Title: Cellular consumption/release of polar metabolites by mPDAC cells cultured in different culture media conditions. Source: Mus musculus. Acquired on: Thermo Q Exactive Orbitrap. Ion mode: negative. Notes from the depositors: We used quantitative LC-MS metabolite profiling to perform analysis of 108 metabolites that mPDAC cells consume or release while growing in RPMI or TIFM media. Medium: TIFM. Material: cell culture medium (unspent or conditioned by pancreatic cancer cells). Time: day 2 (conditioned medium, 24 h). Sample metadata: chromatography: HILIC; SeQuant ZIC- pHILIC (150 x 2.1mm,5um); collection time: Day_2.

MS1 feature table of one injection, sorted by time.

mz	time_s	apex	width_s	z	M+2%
116.935	220	6.2e4	12	-	-
169.851	220	5.3e4	19	-	-
198.867	220	3.9e4	11	-	-
207.832	220	3.6e4	11	-	-
216.832	220	3.5e4	12	-	-
637.903	220	2.6e4	12	-	-
207.109	220	2.5e4	12	-	-
107.935	221	1.7e5	16	-	-
117.057	221	5.9e4	17	-	-
132.869	221	4.1e4	22	-	-
134.866	221	2.9e4	13	-	-
127.898	222	1.0e5	20	-	-
132.930	222	3.1e4	25	-	-
171.849	222	2.8e4	11	-	-
141.925	222	2.5e4	8	-	-
144.917	222	2.4e4	24	-	-
189.042	222	2.2e4	12	-	-
75.017	222	2.1e4	28	-	-
242.015	223	1.1e5	11	1	-
94.985	223	3.4e4	22	-	-
115.004	223	2.7e4	7	-	-
340.993	223	2.2e4	11	-	-
440.876	223	2.1e4	33	-	-
258.923	224	7.9e4	167	-	-
114.903	224	3.2e4	20	-	-
229.041	226	2.4e4	15	-	-
485.137	227	2.9e4	52	-	-
206.050	228	5.0e4	13	-	-
423.946	228	2.9e4	10	-	-
114.021	229	4.4e4	17	-	-
94.978	229	3.2e4	18	-	-
186.115	229	2.1e4	13	-	-
298.959	230	1.6e5	11	-	-
176.040	230	1.5e5	15	-	-
126.988	230	3.5e4	10	-	-
101.025	232	5.1e4	16	-	-
159.482	232	3.6e4	45	-	-
358.883	232	3.2e4	53	-	-
141.925	232	2.8e4	11	-	-
376.937	232	2.2e4	10	-	-
300.955	232	2.1e4	7	-	-
174.025	233	6.9e4	22	-	-
104.005	233	2.0e4	16	-	-
194.015	234	2.5e4	23	-	-
379.147	235	3.6e4	16	-	-
130.932	235	2.9e4	5	-	-
153.983	236	2.2e5	11	-	-
205.093	236	3.1e4	12	-	-
77.015	238	6.5e4	38	-	-
357.035	238	5.8e4	15	-	-
139.077	238	5.2e4	13	-	-
159.068	238	4.7e4	27	-	-
229.031	238	2.4e4	11	-	-
290.896	239	2.2e4	25	-	-
141.925	240	3.5e4	10	-	-
194.942	240	2.9e4	11	-	-
499.154	240	2.6e4	7	-	-
159.031	240	2.2e4	13	-	-
76.971	241	1.3e5	59	-	-
252.886	241	7.2e4	39	-	-
191.058	241	7.1e4	16	-	-
125.902	241	3.1e4	6	-	-
138.069	241	2.6e4	17	-	-
147.031	243	2.3e4	13	-	-
147.067	244	1.0e5	12	-	-
220.938	244	4.1e4	85	-	-
128.998	244	2.8e4	54	-	-
865.172	244	2.1e4	5	-	-
87.046	245	6.3e4	17	-	-
227.069	245	5.8e4	13	-	-
351.863	245	2.2e4	47	-	-
168.068	246	2.4e4	15	-	-
277.966	247	4.4e4	42	-	-
192.090	247	3.9e4	10	-	-
184.063	247	3.6e4	29	-	-
277.934	247	2.5e4	19	-	-
138.057	247	2.3e4	15	-	-
233.976	247	2.2e4	22	-	-
137.037	249	1.5e5	15	-	-
193.102	251	3.0e4	24	-	-
234.046	252	2.1e4	13	-	-
133.993	254	1.4e5	15	-	-
163.091	254	3.6e4	12	-	-
145.052	255	3.4e4	21	-	-
227.999	255	2.7e4	12	-	-
114.057	256	2.7e4	28	-	-
131.495	256	2.5e4	6	-	-
376.894	256	2.1e4	93	-	-
80.917	257	4.5e4	28	-	-
91.031	257	4.2e4	15	-	-
294.906	257	2.3e4	68	-	-
357.104	258	5.5e4	15	1	-
152.004	258	4.1e4	39	-	-
175.009	258	3.7e4	10	-	-
159.478	258	3.6e4	27	-	-
115.005	258	3.2e4	38	-	-
178.048	258	2.1e4	11	-	-
115.034	260	2.7e4	16	-	-
423.936	260	2.6e4	38	-	-
112.018	261	1.4e5	12	-	-
